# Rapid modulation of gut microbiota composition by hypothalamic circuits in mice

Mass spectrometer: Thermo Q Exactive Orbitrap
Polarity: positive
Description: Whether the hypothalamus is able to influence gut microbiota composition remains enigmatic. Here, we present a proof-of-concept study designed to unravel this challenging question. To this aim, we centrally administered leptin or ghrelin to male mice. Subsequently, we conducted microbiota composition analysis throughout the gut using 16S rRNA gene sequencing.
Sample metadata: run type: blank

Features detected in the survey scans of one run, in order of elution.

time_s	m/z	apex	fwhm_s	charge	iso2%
98	124.1121	3.1e5	13	-	-
98	240.1954	1.5e5	13	-	-
98	242.1748	8.8e4	26	-	-
98	73.0761	1.6e4	26	-	-
101	206.1174	8.1e4	19	-	-
101	270.1696	4.3e4	16	-	-
101	90.0942	3.3e4	75	-	-
101	122.0712	2.6e4	32	-	-
101	158.0811	2.6e4	55	-	-
101	61.0844	2.3e4	33	-	-
101	183.0916	1.9e4	26	-	-
101	198.1237	1.5e4	29	-	-
104	182.0811	5.6e4	62	-	-
108	432.2800	5.2e5	23	1	-
108	79.9898	4.5e5	33	-	-
108	527.4025	1.5e5	13	-	-
108	108.0808	1.2e5	26	-	-
108	176.1070	7.9e4	10	-	-
108	114.0700	4.9e4	91	-	-
108	768.5515	3.7e4	162	-	-
108	225.1232	3.0e4	58	-	-
108	268.1905	2.5e4	16	-	-
108	137.0497	2.2e4	36	-	-
108	68.0451	2.2e4	39	-	-
108	166.0723	2.2e4	29	-	-
108	307.2821	2.0e4	46	-	-
111	142.1226	4.4e5	16	1	-
111	61.0399	2.5e5	32	-	-
111	83.0811	1.8e5	42	-	-
114	76.0393	4.2e5	23	-	-
114	166.1226	2.1e5	19	-	-
114	222.1851	1.6e5	13	-	-
114	172.1524	2.1e4	36	-	-
114	167.0927	1.7e4	32	-	-
117	128.1069	4.4e5	19	1	-
117	196.1695	3.2e5	13	1	-
117	476.3063	3.0e5	26	1	-
117	182.1175	1.9e5	10	-	-
117	138.0549	5.3e4	13	-	-
117	227.1753	5.0e4	26	-	-
117	214.1546	2.0e4	52	-	-
117	134.1061	2.0e4	26	-	-
117	169.1335	2.0e4	78	-	-
120	83.0580	4.0e5	68	-	-
120	96.0637	3.8e5	16	-	-
120	114.0913	3.7e5	16	-	-
120	60.0810	3.2e5	26	-	-
120	62.0603	2.4e5	36	-	-
120	148.1120	2.3e5	16	-	-
120	549.4159	1.6e5	13	-	-
120	152.0220	9.5e4	272	-	-
120	96.0443	8.9e4	13	-	-
120	177.1022	4.4e4	29	-	-
120	98.0560	3.1e4	65	-	-
120	138.1157	2.2e4	45	-	-
120	230.9148	2.2e4	94	-	-
120	158.1539	2.1e4	52	-	-
120	283.2822	2.1e4	23	-	-
120	127.9621	1.7e4	36	-	-
124	123.0854	4.8e5	23	1	-
124	79.9898	4.4e5	39	-	-
124	168.1018	2.6e5	23	1	-
124	200.1280	1.3e5	13	-	-
124	146.0964	6.9e4	26	-	-
124	185.0920	3.1e4	62	-	-
124	162.0582	2.7e4	29	-	-
124	188.1393	2.4e4	45	-	-
124	154.0609	2.4e4	46	-	-
124	105.1103	2.4e4	26	-	-
124	212.1391	2.4e4	71	-	-
124	184.1080	2.3e4	55	-	-
124	91.0883	1.9e4	23	-	-
124	163.0865	1.7e4	23	-	-
124	105.0447	1.7e4	29	-	-
127	94.0651	4.1e4	55	-	-
127	134.0964	3.6e4	26	-	-
130	520.3328	1.7e5	32	1	-
130	84.0443	1.1e5	55	-	-
130	225.9594	2.4e4	81	-	-
130	172.0967	2.3e4	49	-	-
130	133.0317	2.3e4	78	-	-
133	83.0803	1.8e5	32	-	-
133	571.4289	1.6e5	13	2	-
133	82.0527	9.0e4	58	-	-
133	179.0404	3.9e4	107	-	-
133	242.1495	2.7e4	65	-	-
133	137.0507	2.5e4	29	-	-
137	557.9147	4.1e4	13	-	-
140	156.1382	2.6e5	19	-	-
140	158.0964	2.0e5	16	-	-
140	165.9254	3.3e4	62	-	-
140	135.0790	2.9e4	169	-	-
140	103.0114	2.7e4	62	-	-
140	216.1957	2.4e4	29	-	-
140	257.1787	2.3e4	32	-	-
143	94.0525	4.5e5	111	-	-
143	196.1331	1.5e5	23	-	-
143	181.9988	2.8e4	62	-	-
143	126.1277	2.6e4	52	-	-
143	250.1785	2.5e4	29	-	-
143	103.0502	2.3e4	29	-	-
143	180.1130	2.1e4	55	-	-
143	211.1077	2.0e4	26	-	-
146	62.0603	2.6e5	297	-	-
146	564.3588	9.6e4	32	-	-
146	98.9188	4.6e4	120	-	-
146	177.0434	3.8e4	65	-	-
146	144.0767	3.0e4	39	-	-
146	85.0762	2.3e4	58	-	-
146	384.3466	2.2e4	58	-	-
149	60.0811	3.5e5	29	-	-
149	593.4418	1.6e5	16	2	-
149	142.1168	2.3e4	26	-	-
149	168.1130	2.3e4	100	-	-
149	326.3048	2.1e4	97	-	-
149	114.0337	2.1e4	71	-	-
149	198.1487	2.1e4	29	-	-
149	177.0770	2.0e4	42	-	-
149	211.1441	2.0e4	23	-	-
149	183.0765	1.8e4	39	-	-
153	579.4264	8.1e4	13	2	-
153	133.0760	5.7e4	13	-	-
153	123.9714	4.6e4	120	-	-
153	226.1800	3.0e4	49	-	-
153	172.1080	3.0e4	114	-	-
153	173.0045	2.7e4	78	-	-
153	80.0326	2.6e4	153	-	-
153	73.0761	2.5e4	19	-	-
153	185.1032	2.3e4	58	-	-
153	125.9388	2.2e4	29	-	-
153	182.0092	2.1e4	62	-	-
153	192.9444	1.9e4	65	-	-
156	226.1436	3.5e5	16	1	-
156	207.0570	8.7e4	16	-	-
159	168.1018	2.0e5	13	-	-
159	212.1643	4.0e4	20	-	-
159	158.0924	2.6e4	33	-	-
159	134.1061	2.3e4	39	-	-
163	162.1276	4.8e5	13	-	-
163	148.1120	1.1e5	26	-	-
163	103.0865	2.1e4	75	-	-
166	136.0637	3.5e5	13	-	-
166	130.0499	3.5e5	23	-	-
166	96.9218	1.1e5	123	-	-
166	222.1851	6.9e4	13	-	-
166	114.0629	6.5e4	52	-	-
166	146.0923	3.5e4	78	-	-
166	160.0968	2.9e4	117	-	-
166	126.0219	2.7e4	94	-	-
166	224.1855	2.2e4	71	-	-
166	178.0610	2.0e4	68	-	-
166	441.3400	2.0e4	29	-	-
169	83.0806	1.7e5	33	-	-
169	615.4551	1.7e5	16	2	-
169	608.3847	7.2e4	16	-	-
169	158.0455	7.1e4	16	-	-
169	153.0902	6.9e4	16	-	-
169	114.0702	5.1e4	123	-	-
169	81.0642	4.7e4	110	-	-
169	220.1693	3.9e4	19	-	-
169	177.0903	3.2e4	13	-	-
169	199.0720	3.0e4	13	-	-
169	166.0724	2.6e4	58	-	-
169	138.1156	2.4e4	42	-	-
169	170.0810	2.3e4	16	-	-
169	85.0396	2.3e4	29	-	-
169	144.1383	1.9e4	52	-	-
169	196.0969	1.8e4	36	-	-
169	336.3101	1.7e4	32	-	-
172	154.0587	7.6e4	13	-	-
172	164.1069	5.8e4	23	-	-
172	83.0707	3.0e4	91	-	-
172	118.0906	2.3e4	71	-	-
172	202.1437	2.2e4	26	-	-
172	179.1178	2.2e4	68	-	-
176	166.1226	1.4e5	16	-	-
176	601.4399	5.9e4	13	2	-
176	162.0582	3.9e4	26	-	-
176	65.0193	3.5e4	123	-	-
176	280.2632	3.2e4	181	-	-
176	172.9563	2.8e4	91	-	-
176	216.1957	2.3e4	110	-	-
176	212.1280	1.7e4	32	-	-
179	76.0393	4.4e5	16	-	-
179	79.9898	4.4e5	45	-	-
179	60.0811	3.7e5	52	-	-
179	115.0695	3.5e5	48	-	-
179	84.0443	1.2e5	29	-	-
179	121.9744	1.2e5	113	-	-
179	81.0252	5.5e4	152	-	-
179	145.1083	5.1e4	143	-	-
179	81.0494	3.8e4	48	-	-
179	175.1076	3.0e4	188	-	-
179	144.9880	2.5e4	52	-	-
179	206.1539	2.4e4	45	-	-
179	196.1081	2.2e4	23	-	-
179	183.1127	2.1e4	58	-	-
179	172.0966	2.1e4	32	-	-
179	134.0963	2.1e4	48	-	-
182	136.0481	3.9e5	278	1	-
